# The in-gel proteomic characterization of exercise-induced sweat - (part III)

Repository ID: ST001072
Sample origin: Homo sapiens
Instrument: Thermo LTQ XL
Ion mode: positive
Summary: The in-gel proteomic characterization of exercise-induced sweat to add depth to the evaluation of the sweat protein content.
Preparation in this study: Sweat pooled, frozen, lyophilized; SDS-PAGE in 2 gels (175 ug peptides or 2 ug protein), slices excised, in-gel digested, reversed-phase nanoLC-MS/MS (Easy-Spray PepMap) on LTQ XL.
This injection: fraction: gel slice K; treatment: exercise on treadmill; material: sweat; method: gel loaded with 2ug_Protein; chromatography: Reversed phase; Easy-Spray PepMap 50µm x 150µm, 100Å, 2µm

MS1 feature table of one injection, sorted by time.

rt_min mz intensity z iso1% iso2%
47.05 1074.757 1.4e4 - - -
47.05 860.408 1.4e4 - - -
47.05 1041.344 7.7e3 - - -
47.05 857.380 6.8e3 - - -
47.05 1115.575 6.7e3 - - -
47.05 835.939 5.9e3 - - -
47.05 857.130 4.9e3 2 66 -
47.05 799.374 4.5e3 - - -
47.05 1107.171 4.1e3 - - -
47.05 432.082 2.8e3 - - -
47.19 362.023 1.7e3 - - -
47.32 925.813 4.2e3 - - -
47.32 1142.842 2.2e3 - - -
47.32 394.345 1.9e3 - - -
47.32 491.050 1.6e3 - - -
47.46 419.994 2.3e3 - - -
47.46 684.202 1.9e3 - - -
47.60 1112.977 3.6e4 - - -
47.60 1112.576 2.4e4 1 61 -
47.60 1112.375 1.6e4 - - -
47.60 926.488 5.3e3 - - -
47.74 447.291 1.2e4 - - -
47.74 708.621 6.3e3 - - -
47.74 923.488 5.8e3 - - -
47.74 936.482 4.0e3 - - -
47.74 888.428 3.5e3 - - -
47.74 825.445 2.7e3 - - -
47.74 1255.823 2.2e3 - - -
47.88 1141.088 1.4e4 - - -
47.88 373.097 4.2e3 - - -
47.88 535.265 3.5e3 - - -
47.88 1122.980 3.4e3 - - -
47.88 1110.377 2.6e3 - - -
47.88 964.258 2.5e3 - - -
47.88 443.140 2.4e3 - - -
48.02 1116.778 5.8e3 - - -
48.16 928.485 1.4e4 - - -
48.16 998.487 1.2e4 - - -
48.16 1122.379 3.9e3 - - -
48.16 922.482 2.6e3 - - -
48.16 943.832 1.9e3 - - -
48.30 1116.977 5.9e3 - - -
48.30 928.655 3.2e3 - - -
48.30 1140.596 3.1e3 - - -
48.42 593.157 2.7e3 - - -
48.42 447.098 2.6e3 - - -
48.56 1258.307 1.3e4 - - -
48.56 1258.558 9.1e3 - - -
48.56 1281.061 7.8e3 - - -
48.56 856.882 2.3e3 - - -
48.56 1678.407 2.3e3 - - -
48.56 394.300 2.0e3 - - -
48.69 946.819 3.1e3 - - -
48.69 628.353 2.5e3 - - -
48.69 350.981 1.4e3 - - -
48.82 391.284 1.7e3 - - -
48.96 856.810 9.8e3 - - -
48.96 891.229 5.2e3 - - -
48.96 709.867 2.3e3 - - -
48.96 382.044 2.3e3 - - -
49.10 434.881 3.6e3 - - -
49.10 705.872 3.5e3 - - -
49.29 394.346 1.9e3 - - -
49.40 767.899 5.6e3 2 94 -
49.40 944.494 4.6e3 - - -
49.40 584.800 4.5e3 - - -
49.40 428.890 3.9e3 - - -
49.40 945.823 3.7e3 - - -
49.49 499.747 3.7e3 - - -
49.49 652.143 3.1e3 - - -
49.49 889.231 2.6e3 - - -
49.86 1241.863 5.5e3 3 203 -
49.99 857.384 3.6e3 - - -
49.99 521.132 1.8e3 - - -
50.13 857.632 4.8e3 - - -
50.13 873.976 4.3e3 - - -
50.13 961.021 4.1e3 - - -
50.13 394.300 3.2e3 - - -
50.13 741.193 3.0e3 - - -
50.13 940.830 2.1e3 - - -
50.27 945.492 4.5e3 - - -
50.27 491.050 2.3e3 - - -
50.71 1281.061 4.7e4 2 87 -
50.71 1280.810 3.8e4 2 102 -
50.71 657.233 3.5e4 1 29 -
50.71 1707.410 2.2e4 3 173 -
50.71 1713.083 1.7e4 - - -
50.71 366.138 9.2e3 - - -
50.71 1280.558 6.4e3 - - -
50.71 490.053 4.9e3 - - -
50.71 897.906 2.8e3 - - -
50.71 585.301 2.6e3 - - -
50.71 640.347 2.4e3 - - -
50.85 710.115 2.1e3 - - -
50.85 362.023 1.7e3 - - -
51.11 499.747 2.5e3 - - -
51.11 434.881 2.4e3 - - -
51.25 857.130 3.9e3 - - -
51.25 399.345 3.8e3 - - -
51.25 1112.579 3.7e3 - - -
51.25 815.212 3.5e3 - - -
51.48 909.494 3.4e3 - - -
51.48 944.492 2.8e3 - - -
51.48 420.990 1.6e3 - - -
51.48 391.283 1.1e3 - - -
51.62 940.494 7.7e3 - - -
51.62 1422.364 7.1e3 - - -
51.62 1113.579 5.6e3 - - -
51.62 1069.525 3.4e3 - - -
51.62 526.260 1.7e3 - - -
51.76 927.650 1.7e4 - - -
51.76 515.198 1.4e4 - - -
51.76 928.485 2.9e3 - - -
51.89 709.370 3.3e3 - - -
51.89 891.230 2.0e3 - - -
51.93 964.257 2.1e3 - - -
51.94 705.872 2.4e3 - - -
52.00 927.817 1.4e4 - - -
52.00 416.035 8.5e3 - - -
52.00 708.621 6.2e3 - - -
52.00 889.231 3.6e3 - - -
52.19 393.013 1.9e4 - - -
52.19 381.026 4.5e3 - - -
52.19 363.015 3.1e3 - - -
52.19 452.050 1.8e3 - - -
52.19 430.967 1.6e3 - - -
52.29 528.988 3.8e3 - - -
52.29 414.995 3.7e3 - - -
52.39 403.007 2.4e3 - - -
52.39 564.073 1.5e3 - - -
52.53 483.351 1.3e4 1 29 -
52.53 927.316 6.5e3 - - -
52.53 909.995 2.8e3 - - -
52.66 500.377 4.3e3 - - -
52.79 1402.643 4.7e3 - - -
52.92 930.482 5.6e3 - - -
52.92 579.120 3.4e3 - - -
52.92 483.933 3.2e3 - - -
52.92 535.266 1.9e3 - - -
52.92 667.174 1.6e3 - - -
52.98 651.143 4.2e3 - - -
52.98 705.873 4.1e3 - - -
52.98 1112.779 4.0e3 - - -
52.98 930.816 3.7e3 - - -
52.98 923.689 3.2e3 - - -
52.98 890.231 2.9e3 - - -
52.98 944.495 2.6e3 - - -
52.98 549.359 2.5e3 - - -
52.98 585.300 1.9e3 - - -
52.98 926.692 1.6e3 - - -
53.06 742.195 1.4e3 - - -
53.08 1069.524 2.6e3 - - -
53.14 927.151 3.4e3 - - -
53.14 357.049 2.4e3 - - -
53.14 924.089 2.2e3 - - -
53.20 768.902 1.6e3 - - -
53.20 387.951 1.6e3 - - -
53.28 927.484 9.9e3 - - -
53.38 593.156 2.9e3 - - -
53.38 526.259 1.7e3 - - -
53.44 709.369 3.2e3 - - -
53.44 503.318 3.0e3 - - -
53.44 447.098 2.2e3 - - -
53.50 391.284 1.5e3 - - -
53.54 358.064 3.1e3 - - -
53.54 432.084 2.9e3 - - -
53.54 825.444 2.3e3 - - -
53.54 627.850 1.8e3 - - -
53.80 945.158 3.5e3 - - -
53.80 960.517 3.5e3 - - -
53.80 799.375 3.0e3 - - -
54.04 742.192 2.1e3 - - -
54.18 657.233 7.4e3 - - -
54.18 366.139 2.4e3 - - -
54.18 961.020 2.4e3 - - -
54.29 506.102 2.5e3 - - -
54.43 446.144 1.5e4 - - -
54.43 456.139 8.6e3 - - -
54.43 505.181 8.4e3 - - -
54.43 930.150 4.2e3 - - -
54.43 908.485 2.8e3 - - -
54.43 474.144 2.3e3 - - -
54.53 419.994 3.1e3 - - -
54.53 874.478 2.7e3 - - -
54.53 464.154 2.3e3 - - -
54.59 923.288 2.8e3 - - -
54.59 399.346 2.5e3 - - -
54.59 394.300 1.9e3 - - -
54.65 390.203 1.1e4 - - -
54.65 927.650 1.1e4 - - -
54.65 412.185 5.8e3 - - -
54.73 768.401 4.3e3 - - -
54.73 1112.978 2.6e3 - - -
54.73 652.143 2.4e3 - - -
54.81 930.482 6.9e3 - - -
54.81 815.212 3.1e3 - - -
54.81 354.185 2.6e3 - - -
54.84 372.318 4.2e3 - - -
54.84 356.180 3.1e3 - - -
54.84 909.994 2.9e3 - - -
